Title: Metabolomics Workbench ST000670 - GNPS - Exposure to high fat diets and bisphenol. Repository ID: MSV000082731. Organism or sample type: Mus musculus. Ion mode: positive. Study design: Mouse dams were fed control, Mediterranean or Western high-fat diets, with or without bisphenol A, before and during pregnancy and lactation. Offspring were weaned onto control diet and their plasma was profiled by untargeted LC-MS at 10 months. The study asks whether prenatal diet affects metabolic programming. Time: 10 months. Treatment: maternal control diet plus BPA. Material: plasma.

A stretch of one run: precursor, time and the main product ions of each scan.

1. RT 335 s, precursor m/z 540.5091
59.0619 | 17; 133.0862 | 6; 264.2658 | 42; 279.1578 | 8; 391.2797 | 28; 391.2919 | 19; 405.3756 | 13; 436.3495 | 50; 446.4289 | 14; 447.4216 | 14; 464.4483 | 55; 482.2976 | 7; 482.4309 | 18; 505.3263 | 14; 505.3760 | 20; 505.3987 | 4; 505.4282 | 100

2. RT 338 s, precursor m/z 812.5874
184.0735 | 30; 601.5176 | 4; 754.5391 | 63; 780.5555 | 100; 812.5981 | 32

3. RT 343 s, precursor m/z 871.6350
184.0732 | 22; 577.5174 | 4; 854.5696 | 100

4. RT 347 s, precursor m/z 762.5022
184.0729 | 32; 551.5013 | 4; 573.4861 | 3; 577.5172 | 3; 621.4871 | 100; 699.5793 | 8; 717.5895 | 66; 762.5109 | 81

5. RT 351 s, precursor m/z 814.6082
184.0730 | 24; 756.5540 | 100; 814.6016 | 27

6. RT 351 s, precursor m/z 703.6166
86.0979 | 4; 125.0003 | 11; 184.0737 | 100; 184.8506 | 4; 184.8643 | 7; 184.9601 | 10; 185.0661 | 9; 185.1673 | 8; 685.5652 | 19; 701.3264 | 11

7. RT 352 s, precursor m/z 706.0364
125.0002 | 4; 184.0737 | 100; 185.0765 | 27; 186.0777 | 12

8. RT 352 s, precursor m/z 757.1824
184.0737 | 100; 185.0763 | 17; 705.5806 | 3; 755.1265 | 4

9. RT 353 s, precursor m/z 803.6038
184.0731 | 54; 620.4698 | 4; 744.4649 | 5; 792.5543 | 90; 803.6057 | 100

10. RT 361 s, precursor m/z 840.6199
184.0731 | 14; 782.5704 | 100; 818.5686 | 12; 840.6209 | 23

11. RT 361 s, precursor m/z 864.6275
184.0731 | 18; 782.5690 | 51; 806.5696 | 100; 840.6208 | 10; 864.6213 | 24

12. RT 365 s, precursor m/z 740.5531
184.0737 | 22; 599.5048 | 53; 729.5923 | 8; 740.5543 | 100

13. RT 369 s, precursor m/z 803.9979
184.0733 | 68; 185.0769 | 4; 219.1740 | 7; 220.1756 | 4; 413.2669 | 16; 414.2674 | 9; 599.5001 | 4; 621.4866 | 20; 744.5626 | 5; 745.4796 | 21; 782.5740 | 30; 783.5674 | 13; 784.5787 | 9; 794.5712 | 100

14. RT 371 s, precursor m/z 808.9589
125.0001 | 4; 184.0738 | 100; 185.0767 | 26; 186.0780 | 10; 805.9868 | 4; 806.5682 | 4

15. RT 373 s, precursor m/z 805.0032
124.9991 | 4; 146.9809 | 4; 184.0730 | 100; 599.5042 | 4; 600.5034 | 3; 621.4829 | 35; 622.4858 | 37; 699.5745 | 3; 717.5882 | 31; 745.4739 | 28; 746.4777 | 42; 782.5693 | 16; 783.5668 | 9; 784.5711 | 9; 785.5765 | 3

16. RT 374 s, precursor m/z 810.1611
124.9993 | 3; 184.0727 | 100; 185.0758 | 26; 186.0767 | 17; 621.4858 | 10; 622.4856 | 12; 745.4761 | 7; 746.4778 | 12; 782.5657 | 4; 804.5469 | 30; 805.5527 | 61; 805.6144 | 5; 806.5698 | 4; 808.5755 | 3

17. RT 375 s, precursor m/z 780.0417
184.0726 | 55; 185.0761 | 7; 597.4830 | 7; 721.4753 | 9; 758.5667 | 62; 759.5708 | 100; 760.5732 | 51; 761.5772 | 5

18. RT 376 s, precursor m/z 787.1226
124.9992 | 3; 184.0721 | 100; 185.0754 | 41; 186.0771 | 40; 187.0795 | 11; 597.4858 | 5; 721.4789 | 6; 758.5662 | 49; 759.5707 | 52; 760.5710 | 26; 780.5450 | 34; 782.5640 | 52; 783.5693 | 53; 784.0731 | 3; 784.5741 | 28; 785.5784 | 3

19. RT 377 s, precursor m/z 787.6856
184.0726 | 100; 185.0755 | 42; 186.0767 | 50; 187.0803 | 15; 188.0827 | 5; 758.5679 | 84; 759.5664 | 26; 782.5675 | 77; 783.5713 | 27; 785.0704 | 8

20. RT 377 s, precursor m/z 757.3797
184.0728 | 100

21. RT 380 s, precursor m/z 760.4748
125.0002 | 4; 184.0737 | 100; 185.0765 | 43; 186.0781 | 21; 758.1416 | 10

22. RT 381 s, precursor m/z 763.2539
184.0730 | 40; 185.0760 | 17; 186.0777 | 17; 761.5774 | 100

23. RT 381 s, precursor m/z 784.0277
124.9998 | 5; 184.0733 | 100; 185.0759 | 22; 186.0774 | 5; 623.5032 | 3; 782.0664 | 7

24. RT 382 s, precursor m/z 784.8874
124.9999 | 5; 184.0730 | 100; 184.9602 | 4; 185.0755 | 16; 186.0775 | 5; 782.0700 | 8

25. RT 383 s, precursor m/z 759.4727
86.0976 | 3; 124.9999 | 8; 184.0728 | 100; 184.8506 | 3; 184.8641 | 4; 184.9596 | 7; 185.0750 | 32; 497.3407 | 3; 757.1404 | 17

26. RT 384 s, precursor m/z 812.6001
124.9997 | 1; 184.0727 | 25; 185.0753 | 4; 186.0765 | 4; 187.0804 | 1; 808.5811 | 16; 812.5955 | 100

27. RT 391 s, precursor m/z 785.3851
125.0001 | 7; 184.0734 | 100; 184.9603 | 6; 185.0755 | 26; 783.0749 | 16

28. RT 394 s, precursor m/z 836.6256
184.0729 | 100; 185.0760 | 16; 186.0771 | 5; 833.9229 | 3; 834.5993 | 67

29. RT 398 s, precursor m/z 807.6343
184.0739 | 64; 796.5860 | 21; 807.6320 | 100

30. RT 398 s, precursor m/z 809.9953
125.0000 | 4; 184.0736 | 100; 185.0762 | 16; 807.6329 | 5; 808.0106 | 4

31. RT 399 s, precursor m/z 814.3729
184.0732 | 31; 185.0761 | 9; 186.0781 | 5; 812.6058 | 100

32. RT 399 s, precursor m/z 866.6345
184.0735 | 20; 808.5823 | 29; 818.6051 | 100; 866.6347 | 7

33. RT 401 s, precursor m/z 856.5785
184.0726 | 11; 574.4933 | 1; 651.5367 | 1; 673.5138 | 12; 698.4812 | 2; 757.5553 | 10; 757.6190 | 26; 758.5663 | 7; 769.5906 | 2; 773.5882 | 2; 797.5058 | 13; 798.5963 | 2; 856.5789 | 100

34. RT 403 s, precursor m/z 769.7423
184.0740 | 100; 185.0767 | 10; 628.5360 | 7; 760.5854 | 45; 761.5892 | 49; 762.5913 | 8

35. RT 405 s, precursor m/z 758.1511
184.0730 | 100; 744.5880 | 60

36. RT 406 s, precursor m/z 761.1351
86.0977 | 5; 124.9999 | 12; 184.0730 | 100; 184.8638 | 4; 184.9596 | 7; 185.0747 | 19; 496.3381 | 4; 758.1464 | 5; 759.1500 | 9

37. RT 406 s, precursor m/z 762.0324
86.0975 | 4; 124.9997 | 9; 184.0727 | 100; 184.9599 | 5; 185.0752 | 35; 186.0772 | 5; 759.1490 | 7

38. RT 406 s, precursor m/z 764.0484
124.9998 | 5; 184.0731 | 100; 185.0760 | 35; 186.0772 | 23; 187.0802 | 3; 579.5336 | 3; 761.5837 | 15

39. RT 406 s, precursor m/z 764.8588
184.0728 | 100; 185.0759 | 45; 186.0770 | 46; 187.0801 | 12; 579.5341 | 15; 762.1486 | 5

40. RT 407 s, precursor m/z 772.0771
184.0726 | 84; 185.0755 | 7; 186.0780 | 6; 577.5175 | 3; 599.4965 | 4; 723.4877 | 5; 724.4968 | 5; 760.5842 | 34; 761.5869 | 32; 762.5864 | 4; 764.5947 | 100

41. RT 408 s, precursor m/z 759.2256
184.0735 | 100; 185.0763 | 10

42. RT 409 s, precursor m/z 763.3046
184.0739 | 100; 185.0768 | 35; 186.0779 | 23; 759.5718 | 4; 761.1501 | 4

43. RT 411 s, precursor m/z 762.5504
124.9999 | 3; 184.0736 | 100; 185.0766 | 42; 186.0781 | 17; 760.1488 | 8

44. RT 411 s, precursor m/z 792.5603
184.0730 | 100; 185.0767 | 17; 186.0777 | 7; 651.5329 | 98; 762.5887 | 84

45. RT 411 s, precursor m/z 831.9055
184.0727 | 31; 649.5146 | 28; 651.5341 | 41; 773.5087 | 32; 792.5828 | 100; 810.5999 | 31; 811.6033 | 33; 812.6025 | 6

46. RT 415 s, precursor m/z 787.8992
86.0978 | 3; 124.9997 | 8; 184.0729 | 100; 184.9601 | 6; 185.0753 | 32; 525.3727 | 3; 785.0815 | 16

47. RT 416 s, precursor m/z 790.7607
184.0730 | 100; 185.0760 | 43; 186.0773 | 42; 187.0806 | 8; 788.6080 | 4

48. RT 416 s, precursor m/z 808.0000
184.0732 | 58; 185.0769 | 7; 186.0781 | 4; 603.5284 | 3; 625.5168 | 12; 749.5089 | 15; 786.5999 | 37; 787.6042 | 49; 788.6072 | 19; 789.6082 | 5; 790.6127 | 100

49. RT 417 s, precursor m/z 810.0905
124.9998 | 7; 184.0732 | 100; 184.8510 | 3; 184.8641 | 4; 184.9599 | 7; 185.0658 | 6; 185.1669 | 5; 524.3691 | 7; 808.0048 | 22; 808.5820 | 4

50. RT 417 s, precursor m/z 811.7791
124.9999 | 6; 184.0732 | 100; 184.9606 | 5; 185.0756 | 27; 809.0038 | 15

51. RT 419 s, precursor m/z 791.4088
184.0727 | 33; 185.0758 | 12; 186.0769 | 14; 187.0806 | 5; 629.5916 | 5; 783.5778 | 8; 784.5828 | 100
